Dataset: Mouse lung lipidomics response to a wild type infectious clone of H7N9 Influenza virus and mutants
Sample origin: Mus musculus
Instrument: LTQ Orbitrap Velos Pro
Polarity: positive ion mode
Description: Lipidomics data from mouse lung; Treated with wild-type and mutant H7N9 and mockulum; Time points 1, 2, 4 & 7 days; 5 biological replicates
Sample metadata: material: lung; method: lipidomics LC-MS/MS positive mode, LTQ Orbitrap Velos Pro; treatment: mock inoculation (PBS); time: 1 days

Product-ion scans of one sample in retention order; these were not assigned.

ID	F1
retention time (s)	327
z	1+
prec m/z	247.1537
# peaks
142.004, 2
143.011, 4
149.134, 3
157.027, 15
159.006, 7
159.043, 4
161.022, 3
171.018, 4
177.163, 2
182.016, 2
182.878, 2
185.021, 4
185.034, 2
187.038, 7
201.016, 26
203.032, 100
204.017, 5
204.036, 6
//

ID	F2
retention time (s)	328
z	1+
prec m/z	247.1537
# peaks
89.115, 4
113.066, 7
126.086, 6
131.063, 9
138.088, 5
151.921, 3
161.041, 5
163.118, 4
169.156, 2
170.952, 4
177.134, 4
189.212, 21
191.055, 3
203.039, 100
204.151, 18
215.100, 5
229.133, 54
230.217, 6
//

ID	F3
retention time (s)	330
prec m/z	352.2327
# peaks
97.038, 3
99.097, 2
101.066, 3
111.026, 2
113.109, 4
115.129, 2
123.043, 3
141.118, 2
255.183, 3
278.231, 3
279.092, 3
289.103, 19
307.113, 100
308.209, 2
317.226, 2
320.330, 2
334.198, 18
335.273, 13
//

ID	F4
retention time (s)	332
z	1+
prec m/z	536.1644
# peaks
147.066, 3
149.045, 55
167.055, 13
221.084, 12
223.063, 11
225.042, 4
239.095, 6
281.051, 83
283.031, 1
297.081, 1
299.062, 100
326.966, 7
341.018, 10
344.976, 21
355.070, 3
359.028, 16
415.036, 46
503.107, 2
//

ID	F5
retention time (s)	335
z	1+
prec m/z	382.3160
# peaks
95.086, 2
100.110, 2
103.076, 24
114.985, 2
148.935, 2
161.132, 5
182.049, 14
194.049, 8
250.112, 100
290.044, 2
347.254, 3
//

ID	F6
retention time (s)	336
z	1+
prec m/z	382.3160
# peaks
103.054, 100
174.952, 70
179.154, 3
196.239, 4
250.047, 22
264.272, 4
267.058, 3
305.269, 4
309.073, 5
319.177, 11
324.006, 3
328.932, 6
337.221, 46
340.940, 4
346.255, 3
347.269, 5
364.250, 47
365.276, 10
//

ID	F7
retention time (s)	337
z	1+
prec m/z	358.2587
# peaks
115.001, 6
133.046, 5
134.073, 5
155.015, 13
179.085, 4
197.165, 4
228.086, 4
245.177, 11
246.266, 12
252.294, 5
277.252, 5
281.163, 5
295.083, 33
299.172, 19
300.014, 5
313.174, 100
340.178, 17
341.235, 24
//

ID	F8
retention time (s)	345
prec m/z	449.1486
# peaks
147.116, 2
260.992, 14
337.024, 34
393.086, 100
449.148, 31
//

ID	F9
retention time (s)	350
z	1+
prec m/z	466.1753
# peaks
99.045, 4
113.059, 5
123.081, 5
177.987, 4
220.281, 4
247.036, 5
270.196, 5
337.022, 33
357.958, 4
390.256, 6
393.087, 100
427.728, 4
449.147, 7
//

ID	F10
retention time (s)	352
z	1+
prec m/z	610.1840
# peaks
149.045, 17
167.055, 3
221.084, 30
225.042, 3
239.095, 13
266.999, 4
281.051, 16
285.009, 30
299.062, 19
326.962, 2
344.976, 5
355.069, 100
373.080, 2
400.984, 10
415.036, 9
418.995, 6
425.325, 5
489.053, 2
//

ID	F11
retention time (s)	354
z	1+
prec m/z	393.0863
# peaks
113.083, 2
149.047, 4
150.096, 4
151.001, 6
154.960, 19
281.323, 5
295.149, 2
319.384, 5
330.307, 4
332.000, 2
333.231, 2
337.023, 100
337.962, 6
351.351, 3
357.395, 4
374.336, 7
375.283, 21
376.260, 5
//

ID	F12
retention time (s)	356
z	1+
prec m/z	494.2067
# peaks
113.091, 10
123.044, 10
185.083, 8
261.230, 10
333.320, 9
364.215, 7
377.233, 11
389.982, 8
431.324, 47
434.398, 10
436.370, 10
449.275, 100
458.201, 7
459.225, 10
462.361, 11
475.884, 29
476.561, 60
477.455, 15
//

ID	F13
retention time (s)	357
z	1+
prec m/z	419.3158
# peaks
127.073, 51
149.114, 18
186.216, 2
273.974, 5
275.189, 100
293.159, 37
330.255, 3
331.261, 2
353.935, 3
356.265, 11
359.200, 3
361.278, 5
374.369, 11
375.213, 3
384.273, 3
387.324, 3
401.129, 25
401.908, 7
//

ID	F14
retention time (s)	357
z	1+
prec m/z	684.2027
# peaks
149.045, 34
167.055, 4
221.084, 44
223.063, 4
225.043, 31
239.094, 16
266.998, 4
281.050, 10
285.010, 19
295.105, 3
299.061, 17
341.018, 67
355.070, 64
359.028, 100
400.984, 10
418.993, 7
429.088, 31
475.005, 5
//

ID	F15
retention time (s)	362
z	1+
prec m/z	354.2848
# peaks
103.028, 100
175.011, 68
266.924, 3
291.158, 2
309.125, 7
319.277, 2
336.090, 13
337.168, 42
//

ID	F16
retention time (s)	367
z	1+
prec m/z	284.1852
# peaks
156.994, 4
182.185, 2
196.203, 2
200.165, 3
202.138, 2
207.220, 2
223.060, 1
225.009, 4
228.288, 2
236.196, 2
239.144, 100
240.223, 2
241.306, 4
244.131, 2
248.271, 3
252.138, 3
266.189, 36
267.179, 16
//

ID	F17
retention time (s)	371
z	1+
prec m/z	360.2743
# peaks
84.971, 35
86.011, 11
103.102, 7
144.947, 36
145.983, 15
164.066, 7
181.191, 10
182.071, 13
283.155, 20
284.251, 36
298.190, 10
300.360, 7
301.193, 37
302.243, 100
316.195, 27
319.836, 8
343.162, 39
344.072, 9
//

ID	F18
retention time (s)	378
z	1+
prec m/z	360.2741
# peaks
85.013, 42
102.996, 4
123.156, 2
144.958, 49
163.119, 9
181.087, 23
199.120, 10
279.204, 2
283.193, 55
283.914, 4
297.194, 14
300.062, 4
301.178, 100
301.780, 6
315.117, 21
325.317, 3
342.109, 5
343.216, 8
//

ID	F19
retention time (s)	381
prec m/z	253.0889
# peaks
137.169, 8
139.096, 6
153.167, 6
169.048, 4
175.095, 5
179.144, 6
189.165, 6
193.243, 9
195.067, 10
197.166, 13
207.221, 18
209.187, 5
211.086, 22
217.195, 16
221.146, 4
225.122, 6
235.127, 100
235.905, 5
//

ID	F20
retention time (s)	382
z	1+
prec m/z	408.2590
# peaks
97.048, 19
111.123, 9
113.031, 17
115.089, 10
123.137, 15
157.099, 8
278.282, 16
295.323, 18
311.162, 8
329.192, 21
331.162, 11
345.227, 34
348.333, 11
353.080, 9
363.193, 100
372.023, 12
390.261, 77
391.300, 25
//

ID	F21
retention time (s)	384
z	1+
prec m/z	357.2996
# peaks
113.114, 12
115.043, 41
132.974, 34
227.157, 14
238.148, 3
245.162, 100
294.253, 7
297.072, 10
299.044, 13
311.250, 5
312.295, 33
315.100, 5
315.854, 13
316.893, 7
325.279, 6
339.245, 37
340.234, 14
341.256, 4
//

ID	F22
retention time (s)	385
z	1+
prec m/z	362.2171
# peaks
99.065, 40
109.021, 3
128.079, 3
149.035, 22
219.075, 3
245.787, 4
247.059, 100
247.861, 3
265.120, 22
280.901, 3
289.200, 2
300.108, 3
305.139, 2
317.333, 3
318.051, 3
321.903, 6
345.196, 30
346.208, 14
//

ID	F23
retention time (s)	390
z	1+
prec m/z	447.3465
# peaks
99.135, 12
140.990, 70
148.989, 2
167.043, 2
248.140, 3
287.244, 2
289.040, 100
307.089, 26
343.059, 4
384.266, 3
387.106, 2
401.370, 6
402.190, 8
411.346, 4
412.019, 3
429.264, 11
430.112, 6
431.130, 67
//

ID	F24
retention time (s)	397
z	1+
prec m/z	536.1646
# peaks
147.066, 5
149.045, 61
167.055, 12
221.084, 13
223.063, 10
225.043, 5
239.095, 5
281.051, 84
283.031, 2
299.062, 100
326.966, 7
341.017, 12
344.976, 27
355.069, 3
359.029, 15
415.037, 41
503.107, 1
//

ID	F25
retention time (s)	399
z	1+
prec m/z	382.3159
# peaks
101.118, 3
103.083, 100
175.128, 54
215.122, 5
252.220, 3
301.326, 5
318.755, 3
319.387, 7
323.225, 3
329.286, 4
330.410, 3
337.210, 48
341.059, 4
342.144, 3
347.308, 19
350.297, 4
364.347, 32
365.361, 23
//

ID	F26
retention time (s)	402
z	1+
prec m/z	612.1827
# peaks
149.045, 23
221.084, 27
222.083, 11
223.081, 11
239.093, 11
281.051, 14
283.048, 10
285.010, 28
286.010, 9
287.006, 25
299.063, 13
301.057, 7
355.069, 54
356.070, 38
357.067, 100
402.983, 12
417.034, 10
420.991, 8
//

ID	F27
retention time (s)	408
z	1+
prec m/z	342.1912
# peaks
95.020, 16
95.084, 20
117.156, 19
121.937, 16
139.118, 17
163.148, 32
220.874, 18
239.291, 16
272.730, 19
283.190, 100
303.025, 16
325.991, 28
326.984, 27
//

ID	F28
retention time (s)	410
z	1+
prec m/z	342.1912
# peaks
84.976, 2
111.136, 2
138.108, 2
163.162, 2
181.189, 2
197.070, 2
265.029, 3
266.112, 2
279.280, 11
282.223, 3
283.196, 13
297.136, 100
298.086, 4
299.771, 7
300.967, 3
306.182, 3
324.271, 22
325.199, 14
//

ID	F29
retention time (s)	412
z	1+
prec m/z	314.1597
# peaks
172.148, 2
183.164, 4
205.247, 4
206.090, 8
225.120, 70
226.050, 3
240.143, 3
242.200, 3
251.306, 6
254.300, 4
256.270, 3
269.198, 46
271.724, 4
278.095, 5
282.279, 3
296.269, 36
297.157, 100
298.018, 2
//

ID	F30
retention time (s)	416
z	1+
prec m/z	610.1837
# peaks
113.060, 1
149.045, 15
167.055, 3
221.084, 29
225.043, 2
239.095, 12
266.999, 5
281.051, 14
285.010, 28
299.062, 19
344.976, 4
355.070, 100
373.080, 1
400.985, 11
415.037, 8
418.995, 6
425.326, 6
489.057, 1
//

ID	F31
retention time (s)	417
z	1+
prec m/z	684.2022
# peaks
149.045, 27
167.056, 5
221.084, 41
223.064, 6
225.043, 29
239.095, 19
266.998, 4
281.051, 14
285.010, 21
295.101, 3
299.062, 16
341.018, 64
355.070, 60
359.029, 100
400.985, 10
418.996, 5
429.088, 34
475.001, 4
//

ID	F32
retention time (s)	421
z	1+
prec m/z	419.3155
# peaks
127.117, 54
141.089, 3
149.026, 13
248.762, 4
265.268, 5
275.078, 100
279.149, 5
293.218, 42
298.057, 4
339.115, 3
345.192, 4
356.268, 8
359.204, 5
374.367, 16
377.382, 5
401.261, 18
402.298, 7
419.310, 14
//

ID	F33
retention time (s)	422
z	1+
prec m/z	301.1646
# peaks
173.095, 3
191.043, 3
216.267, 3
240.232, 100
241.193, 3
251.035, 4
269.307, 3
275.823, 3
277.902, 3
278.800, 5
283.079, 9
283.205, 11
284.085, 4
296.811, 5
//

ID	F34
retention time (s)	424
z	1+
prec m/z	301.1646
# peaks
169.061, 5
172.128, 4
173.164, 7
188.982, 5
202.081, 8
217.190, 8
240.156, 100
241.019, 11
242.074, 5
242.944, 6
245.172, 9
255.276, 10
256.226, 30
257.044, 12
265.171, 20
270.272, 6
283.111, 72
284.182, 22
//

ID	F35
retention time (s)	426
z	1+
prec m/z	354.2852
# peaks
103.061, 100
119.063, 1
163.108, 1
175.071, 66
255.108, 3
267.055, 3
291.209, 2
294.148, 1
296.208, 2
309.155, 8
313.010, 1
319.288, 2
336.359, 10
337.207, 32
//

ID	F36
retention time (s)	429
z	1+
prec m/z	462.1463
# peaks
123.055, 3
139.064, 1
141.095, 1
211.173, 1
289.185, 1
332.188, 2
342.327, 1
363.289, 1
381.266, 3
383.269, 1
399.166, 9
402.176, 1
417.327, 11
420.832, 2
443.214, 3
444.470, 15
445.134, 100
453.337, 2
//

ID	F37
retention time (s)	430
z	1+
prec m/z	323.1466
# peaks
111.104, 5
123.093, 6
137.045, 4
211.015, 8
215.185, 5
217.210, 6
245.126, 5
249.181, 4
263.037, 12
265.089, 17
269.279, 4
277.168, 13
278.075, 14
280.838, 19
287.328, 14
291.181, 10
305.195, 100
306.147, 11
//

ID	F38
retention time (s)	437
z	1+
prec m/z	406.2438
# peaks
99.078, 23
123.054, 16
137.122, 11
139.171, 10
141.129, 11
187.123, 16
212.095, 16
276.191, 54
318.273, 17
325.198, 24
343.244, 75
346.205, 25
357.129, 11
361.046, 92
364.843, 13
378.277, 10
388.186, 100
389.161, 34
//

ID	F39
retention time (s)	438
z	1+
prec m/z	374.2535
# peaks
145.051, 7
151.140, 6
169.112, 7
179.119, 7
211.175, 6
251.233, 5
255.235, 7
269.102, 5
284.244, 6
285.230, 8
293.293, 8
297.278, 8
311.216, 53
315.189, 11
329.089, 100
339.206, 10
356.219, 51
357.236, 43
//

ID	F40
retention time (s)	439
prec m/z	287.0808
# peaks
177.107, 100
178.096, 4
185.128, 4
187.002, 7
200.940, 3
205.012, 5
213.147, 4
223.126, 5
225.035, 7
227.139, 14
231.217, 2
242.127, 5
244.238, 5
245.250, 8
251.176, 2
259.217, 4
269.211, 35
270.198, 10
//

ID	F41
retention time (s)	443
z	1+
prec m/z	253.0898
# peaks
123.139, 3
124.998, 3
137.081, 5
151.195, 3
169.032, 6
177.027, 4
179.117, 8
193.114, 12
195.085, 21
197.123, 8
207.206, 12
209.122, 4
210.988, 46
211.828, 3
217.202, 23
225.223, 5
235.122, 100
235.957, 6
//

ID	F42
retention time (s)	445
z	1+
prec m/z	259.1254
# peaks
94.994, 9
143.088, 11
149.011, 24
185.148, 54
199.112, 57
200.967, 17
203.189, 14
204.062, 12
214.019, 22
215.101, 18
216.023, 11
217.826, 35
221.132, 17
227.227, 81
227.975, 6
231.159, 9
241.244, 100
242.162, 57
//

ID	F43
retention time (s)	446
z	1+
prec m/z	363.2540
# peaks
99.088, 50
148.962, 21
209.142, 3
232.216, 3
247.093, 100
265.102, 20
300.226, 7
303.131, 11
305.226, 4
317.213, 3
318.134, 6
321.777, 5
326.871, 5
327.768, 4
331.252, 3
333.248, 3
345.195, 43
346.182, 6
//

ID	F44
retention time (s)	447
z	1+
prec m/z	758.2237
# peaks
149.045, 67
167.055, 11
184.073, 42
195.919, 6
221.085, 37
225.043, 30
239.095, 24
281.051, 83
285.009, 17
299.062, 100
341.018, 41
344.976, 24
355.070, 39
359.029, 70
415.036, 50
429.088, 14
620.745, 6
693.236, 7
//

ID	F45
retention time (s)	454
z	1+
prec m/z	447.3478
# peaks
99.039, 14
141.025, 62
149.076, 6
167.117, 2
170.070, 2
289.102, 100
307.179, 29
326.272, 2
342.970, 2
384.362, 4
387.018, 4
402.275, 7
405.424, 3
429.325, 15
430.405, 8
431.197, 49
438.763, 2
447.350, 6
//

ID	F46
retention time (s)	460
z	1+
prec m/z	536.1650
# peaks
104.107, 2
147.066, 5
149.045, 63
167.055, 13
184.073, 4
221.084, 12
223.063, 10
225.043, 5
239.095, 5
281.051, 83
283.029, 1
299.062, 100
326.965, 9
341.018, 10
344.976, 26
355.070, 3
359.028, 17
415.036, 40
//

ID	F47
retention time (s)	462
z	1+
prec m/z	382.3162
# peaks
100.035, 5
103.075, 100
122.067, 5
144.941, 6
200.071, 5
330.250, 16
332.805, 5
347.277, 10
358.663, 6
360.242, 6
//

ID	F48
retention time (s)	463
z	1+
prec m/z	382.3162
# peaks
103.075, 100
175.068, 57
220.144, 2
222.101, 2
276.115, 2
301.142, 2
304.356, 3
319.174, 10
322.018, 4
323.151, 2
333.847, 2
337.247, 31
340.103, 2
346.348, 7
347.302, 8
350.321, 3
364.330, 35
365.189, 20
//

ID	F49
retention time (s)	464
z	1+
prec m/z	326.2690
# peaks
95.049, 5
95.085, 4
98.984, 6
123.081, 5
141.020, 3
152.062, 19
153.070, 74
156.938, 3
166.123, 3
167.986, 3
171.080, 16
215.025, 22
228.093, 19
229.100, 31
233.036, 100
251.047, 61
308.321, 3
309.067, 7
//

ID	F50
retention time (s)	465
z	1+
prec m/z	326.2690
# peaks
98.970, 3
163.168, 3
174.976, 6
183.111, 3
238.188, 4
245.107, 3
250.940, 100
251.860, 4
263.210, 8
266.104, 3
267.335, 4
268.199, 2
270.245, 4
280.139, 3
281.286, 35
296.008, 2
308.216, 34
309.227, 21
//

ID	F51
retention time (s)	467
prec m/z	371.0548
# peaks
111.035, 6
128.972, 26
146.982, 31
195.025, 18
227.123, 3
241.209, 26
259.142, 100
269.256, 3
295.052, 8
307.231, 3
311.021, 5
315.130, 3
326.335, 8
329.027, 67
329.974, 7
353.286, 27
354.242, 5
355.095, 46
//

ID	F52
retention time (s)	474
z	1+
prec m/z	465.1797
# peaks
331.199, 4
369.313, 1
377.145, 3
387.231, 68
388.305, 2
408.363, 1
409.192, 70
410.237, 2
420.347, 2
433.200, 100
434.197, 3
446.493, 1
447.363, 3
448.275, 3
//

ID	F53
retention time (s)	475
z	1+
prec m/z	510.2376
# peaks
104.107, 1
117.010, 1
179.046, 2
184.073, 3
231.077, 1
245.093, 2
283.109, 2
313.120, 3
321.029, 3
331.131, 68
353.056, 2
369.183, 10
377.092, 49
387.193, 71
409.118, 54
433.154, 100
447.169, 3
465.180, 65
//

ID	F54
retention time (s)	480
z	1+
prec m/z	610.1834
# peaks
149.045, 18
167.055, 4
221.084, 26
225.043, 3
239.095, 13
266.999, 5
281.051, 16
285.010, 27
299.062, 20
326.965, 2
339.040, 1
344.976, 5
355.070, 100
373.078, 2
400.984, 12
415.036, 9
418.995, 7
425.325, 4
//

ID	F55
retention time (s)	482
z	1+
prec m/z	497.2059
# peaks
196.985, 16
245.203, 1
301.252, 2
371.304, 2
401.237, 42
402.044, 2
409.250, 2
419.248, 100
441.273, 6
447.226, 22
451.767, 1
452.471, 1
454.689, 2
465.218, 55
466.406, 1
479.288, 27
480.208, 2
//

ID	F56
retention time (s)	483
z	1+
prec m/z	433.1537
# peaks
127.166, 3
141.102, 3
146.969, 4
210.845, 4
269.057, 4
275.080, 3
289.204, 4
318.898, 5
320.921, 57
322.091, 4
322.947, 25
347.097, 6
377.078, 100
378.156, 6
387.232, 9
388.201, 41
415.158, 9
416.286, 2
//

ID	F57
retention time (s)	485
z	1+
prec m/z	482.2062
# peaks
113.015, 4
269.319, 5
347.202, 3
352.197, 7
361.421, 5
401.384, 5
404.335, 4
405.446, 6
419.363, 13
422.222, 11
424.123, 5
437.222, 23
438.018, 6
440.915, 7
446.419, 18
464.202, 59
465.213, 100
476.443, 3
//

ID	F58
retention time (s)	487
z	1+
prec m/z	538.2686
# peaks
281.053, 9
282.111, 5
282.998, 10
465.194, 42
466.120, 2
475.229, 1
480.287, 1
493.274, 6
504.146, 3
505.134, 36
506.275, 1
520.425, 12
521.179, 100
522.329, 2
//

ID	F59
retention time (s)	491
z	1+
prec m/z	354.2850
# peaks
103.064, 100
119.072, 1
175.096, 70
266.997, 2
291.208, 3
295.010, 1
296.224, 2
309.163, 6
319.237, 1
336.386, 9
337.228, 37
//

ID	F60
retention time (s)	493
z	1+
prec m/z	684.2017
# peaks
149.045, 33
167.056, 5
207.031, 3
221.084, 38
223.062, 4
225.043, 26
239.095, 17
281.051, 14
285.009, 21
299.062, 14
324.986, 4
341.017, 61
355.069, 62
359.028, 100
400.986, 10
418.996, 7
429.088, 33
475.007, 6
//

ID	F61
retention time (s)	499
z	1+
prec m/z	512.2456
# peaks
184.074, 4
331.130, 9
332.134, 18
333.136, 32
371.188, 5
377.091, 4
378.094, 8
379.097, 18
387.192, 8
388.197, 19
389.199, 67
410.121, 8
411.123, 17
433.154, 6
434.157, 23
435.160, 100
466.184, 11
467.186, 81
//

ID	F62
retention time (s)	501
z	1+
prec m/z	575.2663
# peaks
137.183, 20
199.220, 15
223.191, 14
249.108, 13
295.173, 17
390.408, 31
440.408, 17
481.716, 15
500.171, 15
512.423, 26
515.275, 18
529.722, 31
530.484, 35
531.692, 18
539.308, 37
541.731, 20
557.212, 100
558.443, 14
//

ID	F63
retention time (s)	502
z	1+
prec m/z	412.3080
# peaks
109.121, 10
121.088, 10
123.135, 8
135.065, 18
145.042, 25
191.157, 100
209.237, 22
215.194, 34
227.135, 9
251.226, 16
331.309, 10
335.361, 19
349.272, 31
353.267, 41
354.140, 9
367.306, 98
394.356, 39
395.325, 27
//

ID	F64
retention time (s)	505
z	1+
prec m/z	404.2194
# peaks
113.139, 7
179.127, 6
241.284, 7
285.242, 8
299.291, 10
301.218, 7
307.163, 10
323.228, 19
325.225, 18
330.189, 10
341.202, 100
344.336, 11
359.203, 68
362.964, 11
369.341, 21
372.240, 8
386.238, 42
387.202, 24
//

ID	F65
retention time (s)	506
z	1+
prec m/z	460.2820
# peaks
123.110, 4
241.215, 8
251.206, 5
330.192, 10
340.166, 4
379.298, 15
381.045, 6
383.255, 6
387.194, 29
397.198, 36
400.081, 7
402.309, 8
404.225, 6
415.201, 100
416.149, 8
418.779, 4
442.479, 40
443.460, 5
//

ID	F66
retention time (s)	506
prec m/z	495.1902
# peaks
127.015, 4
175.016, 1
179.047, 6
181.026, 12
195.041, 8
209.057, 4
227.046, 2
231.077, 1
239.048, 1
255.170, 1
257.057, 2
283.109, 10
313.120, 31
339.172, 2
369.183, 70
383.065, 4
439.128, 89
495.190, 100
//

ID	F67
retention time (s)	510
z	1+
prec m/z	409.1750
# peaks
179.122, 1
233.132, 2
245.087, 3
306.989, 1
331.119, 64
336.154, 1
346.109, 2
349.074, 3
351.117, 1
353.182, 3
363.327, 2
364.238, 5
365.098, 2
373.675, 2
377.092, 100
378.041, 3
391.338, 14
392.215, 3
//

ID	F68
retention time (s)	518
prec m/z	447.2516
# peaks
85.071, 2
141.043, 10
289.092, 12
307.141, 5
384.298, 1
391.108, 100
402.204, 1
429.175, 3
431.093, 11
//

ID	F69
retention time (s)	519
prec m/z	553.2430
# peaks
136.977, 4
289.321, 4
335.205, 3
380.292, 3
409.242, 4
465.239, 23
466.196, 5
490.345, 3
495.270, 100
497.069, 10
507.908, 16
509.159, 7
511.936, 3
517.276, 5
534.504, 9
535.304, 17
536.157, 10
543.599, 3
//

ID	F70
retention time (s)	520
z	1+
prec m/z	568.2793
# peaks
184.117, 3
215.229, 2
459.870, 2
463.460, 2
466.094, 4
487.408, 4
495.291, 100
496.236, 3
497.078, 5
505.448, 13
508.377, 2
510.419, 3
519.912, 2
523.303, 16
524.111, 2
550.434, 13
551.445, 5
559.867, 2
//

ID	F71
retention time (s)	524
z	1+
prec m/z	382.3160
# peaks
103.043, 100
111.070, 2
175.075, 43
222.057, 3
277.157, 5
294.335, 2
301.271, 3
308.181, 2
319.215, 7
324.206, 4
337.173, 31
338.120, 2
339.169, 3
340.006, 4
340.998, 3
347.294, 6
364.234, 27
365.194, 14
//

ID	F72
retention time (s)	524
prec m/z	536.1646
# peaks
147.065, 4
149.045, 49
167.055, 10
184.073, 7
221.084, 12
223.063, 9
225.043, 2
239.095, 5
281.051, 83
297.083, 2
299.062, 100
326.965, 4
341.017, 11
344.976, 16
355.069, 2
359.028, 15
415.037, 58
503.106, 8
//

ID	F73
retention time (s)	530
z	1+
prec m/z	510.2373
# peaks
179.047, 1
313.120, 2
321.028, 2
331.131, 46
369.183, 9
377.091, 19
387.193, 73
409.118, 18
433.154, 100
447.169, 2
465.180, 76
//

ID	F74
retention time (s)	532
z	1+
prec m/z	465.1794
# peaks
331.170, 4
369.244, 1
377.134, 3
387.178, 63
387.779, 4
409.149, 21
433.183, 100
434.119, 3
//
